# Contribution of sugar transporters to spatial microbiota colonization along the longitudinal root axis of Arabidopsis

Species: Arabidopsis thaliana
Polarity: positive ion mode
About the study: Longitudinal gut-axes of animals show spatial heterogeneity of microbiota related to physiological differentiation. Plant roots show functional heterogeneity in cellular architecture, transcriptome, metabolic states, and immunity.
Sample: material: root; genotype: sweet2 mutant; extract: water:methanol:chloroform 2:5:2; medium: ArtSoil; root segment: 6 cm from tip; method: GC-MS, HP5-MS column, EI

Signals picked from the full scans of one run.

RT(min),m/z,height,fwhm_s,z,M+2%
7.13,176.0,1.2e4,1,-,-
7.13,164.0,1.2e4,1,-,-
7.13,99.0,8.7e3,2,-,-
7.13,113.0,6.9e3,2,-,-
7.13,189.1,6.4e3,1,-,-
7.13,165.0,5.2e3,2,1,-
7.13,129.0,4.6e3,2,-,-
7.13,128.0,2.3e3,2,-,-
7.13,198.0,2.1e3,1,-,-
7.13,145.1,1.1e4,2,-,-
7.13,85.1,1.0e4,2,-,-
7.13,114.0,6.2e3,2,-,-
7.13,143.0,4.8e3,2,-,-
7.14,177.0,4.1e3,2,-,-
7.15,250.9,1.6e3,1,1,-
7.15,322.9,1.3e3,1,1,-
7.16,111.0,4.8e3,1,-,-
7.16,81.0,4.8e3,2,-,-
7.16,339.0,2.2e3,1,1,26
7.16,170.0,1.3e3,2,-,-
7.16,154.0,1.4e3,2,-,-
7.17,113.1,8.8e3,2,-,-
7.17,112.0,2.9e3,2,-,-
7.17,98.0,3.2e3,2,-,-
7.20,145.0,1.5e3,2,-,-
7.21,101.0,8.9e3,1,-,-
7.21,129.1,5.5e3,2,-,-
7.21,116.0,5.4e3,1,-,-
7.21,173.0,4.3e3,1,1,-
7.21,160.0,2.8e3,1,-,-
7.22,111.0,2.1e3,3,-,-
7.27,188.1,3.2e3,2,1,-
7.27,170.1,2.6e3,2,-,-
7.27,171.0,1.4e3,2,-,-
7.28,165.0,3.5e3,2,1,-
7.28,355.1,7.4e3,1,1,30
7.28,267.0,6.2e3,2,1,24
7.29,152.0,3.6e3,2,-,-
7.29,140.0,1.3e3,2,-,-
7.33,99.1,4.4e3,2,-,-
7.33,155.1,1.5e3,2,-,-
7.33,191.0,2.4e3,2,1,-
7.34,200.0,1.3e3,1,-,-
7.35,116.0,1.9e3,2,-,-
7.37,201.1,2.8e3,1,-,-
7.39,117.0,1.0e4,2,-,-
7.39,129.0,3.0e3,2,-,-
7.39,145.0,1.8e3,2,-,-
7.39,159.0,1.3e3,1,-,-
7.39,132.0,4.8e3,2,-,-
7.39,95.0,1.6e3,2,-,-
7.41,128.1,7.1e3,2,-,-
7.42,266.9,3.5e3,1,1,22
7.42,355.1,3.7e3,1,-,-
7.42,356.0,1.7e3,1,-,-
7.43,179.0,1.9e3,2,-,-
7.44,188.1,6.7e3,1,1,12
7.44,216.0,6.3e3,1,1,11
7.44,114.0,3.0e3,2,-,-
7.44,159.0,1.6e3,2,-,-
7.44,231.0,1.4e3,1,-,-
7.46,101.9,1.7e3,3,-,-
7.46,242.0,1.3e3,1,-,-
7.46,129.0,2.2e3,1,-,-
7.46,180.1,9.8e3,1,1,7
7.46,165.0,3.1e3,2,1,-
7.47,195.1,1.6e3,1,1,-
7.51,89.0,3.3e3,2,-,-
7.51,189.0,3.1e3,2,-,-
7.52,279.0,1.3e3,2,-,-
7.52,249.0,8.6e3,2,1,-
7.52,191.0,5.2e3,2,1,-
7.52,251.0,4.1e3,2,1,25
7.52,193.0,2.6e3,2,1,-
7.52,205.0,2.6e3,2,1,-
7.52,284.9,2.0e3,1,1,-
7.52,353.0,2.0e3,1,-,-
7.52,176.9,1.4e3,2,-,-
7.52,187.1,8.2e3,1,-,-
7.52,188.1,2.7e3,2,-,-
7.54,355.0,1.9e3,2,1,-
7.55,82.0,3.0e3,2,-,-
7.56,97.1,5.6e3,2,-,-
7.56,68.0,3.9e3,2,-,-
7.56,109.0,3.1e3,2,-,-
7.56,124.1,2.4e3,1,-,-
7.56,137.0,1.9e3,2,1,17
7.56,95.0,1.7e3,3,-,-
7.56,163.0,1.1e4,1,1,20
7.56,133.0,1.0e4,2,-,-
7.56,211.0,7.1e3,1,1,9
7.56,195.0,4.1e3,1,1,20
7.56,119.0,2.1e3,4,-,-
7.56,256.0,7.1e3,1,1,11
7.56,135.0,5.1e3,2,-,-
7.56,180.9,1.3e3,2,-,-
7.59,166.0,1.8e3,2,-,-
7.60,151.0,3.6e3,1,-,-
7.64,110.0,5.7e3,2,1,-
7.64,241.0,3.1e3,2,1,-
7.64,187.0,2.1e3,2,-,-
7.67,103.0,1.0e4,2,-,-
7.67,176.0,8.9e3,1,1,10
7.67,100.0,4.7e3,2,-,-
7.67,218.0,3.1e3,1,-,-
7.67,61.0,2.5e3,3,-,-
7.67,189.0,1.5e3,2,-,-
7.68,86.0,8.4e3,2,-,-
7.68,146.1,8.1e3,2,-,-
7.68,119.1,7.1e3,2,1,10
7.68,104.0,5.3e3,1,-,-
7.68,171.1,3.3e3,2,-,-
7.68,116.0,3.2e3,2,-,-
7.68,101.0,3.1e3,2,-,-
7.68,162.0,2.6e3,1,-,-
7.68,88.0,2.3e3,2,-,-
7.68,191.1,8.3e3,1,1,12
7.68,190.0,1.4e3,1,-,-
7.69,225.0,2.2e3,1,-,-
7.69,236.9,1.6e3,1,-,-
7.69,253.0,6.5e3,1,1,11
7.69,227.0,2.1e3,2,1,15
7.72,188.0,3.3e3,1,-,-
7.72,216.0,3.2e3,2,1,-
7.72,172.0,1.8e3,2,-,-
7.73,140.1,6.2e3,2,-,-
7.73,128.0,3.8e3,2,-,-
7.73,67.0,3.7e3,3,-,-
7.73,111.1,3.1e3,1,-,-
7.74,97.1,8.4e3,2,-,-
7.74,82.1,4.3e3,2,-,-
7.74,68.1,3.1e3,2,-,-
7.75,139.0,5.0e3,2,-,-
7.77,89.0,3.2e3,2,-,-
7.79,145.0,1.7e3,2,-,-
7.79,176.0,1.3e3,2,-,-
7.80,155.0,1.3e3,2,-,-
7.80,112.1,1.1e4,2,-,-
7.81,181.0,6.8e3,2,1,-
7.81,82.0,2.4e3,2,-,-
7.81,152.0,1.3e3,2,-,-
7.82,169.0,1.8e3,1,-,-
7.84,233.0,1.3e3,1,1,-
7.86,84.1,4.7e3,2,-,-
7.87,89.0,1.7e3,2,-,-
7.87,216.0,1.3e3,2,-,-
7.87,145.0,1.4e3,2,-,-
7.89,98.1,8.4e3,1,-,-
7.89,70.1,8.5e3,2,-,-
7.89,112.1,7.8e3,1,-,-
7.89,113.1,6.2e3,2,-,-
7.89,99.1,6.1e3,2,-,-
7.89,169.1,1.6e3,1,-,-
7.90,141.1,3.7e3,2,-,-
7.91,214.1,2.0e3,2,-,-
7.92,72.1,1.1e4,2,-,-
7.92,198.0,2.4e3,1,-,-
7.92,120.0,1.8e3,1,-,-
7.92,118.0,6.1e3,2,-,-
7.92,91.0,5.8e3,2,-,-
7.92,116.0,4.8e3,2,-,-
7.92,108.0,4.7e3,1,-,-
7.92,143.0,4.0e3,2,-,-
7.92,88.0,2.8e3,2,-,-
7.92,195.0,2.4e3,1,1,-
7.92,61.0,2.2e3,3,-,-
7.92,200.0,2.0e3,1,-,-
7.92,120.9,1.8e3,1,-,-
7.92,103.9,1.6e3,1,-,-
7.92,231.9,1.6e3,1,-,-
7.92,81.0,1.4e3,3,-,-
7.93,63.0,3.1e3,2,-,-
7.93,95.0,2.3e3,7,-,-
7.93,145.0,2.1e3,2,-,-
7.93,132.0,6.5e3,2,-,-
7.93,159.0,1.4e3,1,-,-
7.93,117.0,1.0e4,2,-,-
7.93,215.1,8.9e3,1,1,10
7.93,83.0,4.0e3,2,-,-
7.93,113.1,1.8e3,2,-,-
7.96,207.0,3.9e3,2,1,15
7.96,369.1,9.3e3,1,-,-
7.96,370.1,4.2e3,1,-,-
7.96,265.0,2.8e3,2,1,-
7.96,371.1,2.5e3,1,1,-
7.96,248.9,1.9e3,1,-,-
7.98,156.0,6.2e3,2,1,-
7.98,70.1,1.1e4,1,-,-
7.98,141.1,7.8e3,1,-,-
7.98,113.1,3.3e3,2,-,-
7.98,125.1,1.8e3,2,-,-
7.98,99.1,6.3e3,2,-,-
7.98,140.1,4.2e3,2,-,-
7.98,112.1,3.9e3,2,-,-
7.99,86.0,3.5e3,2,-,-
7.99,142.1,1.8e3,2,-,-
7.99,114.0,1.3e3,2,-,-
7.99,128.0,2.6e3,2,-,-
7.99,100.0,6.1e3,2,-,-
7.99,246.1,2.2e3,2,1,-
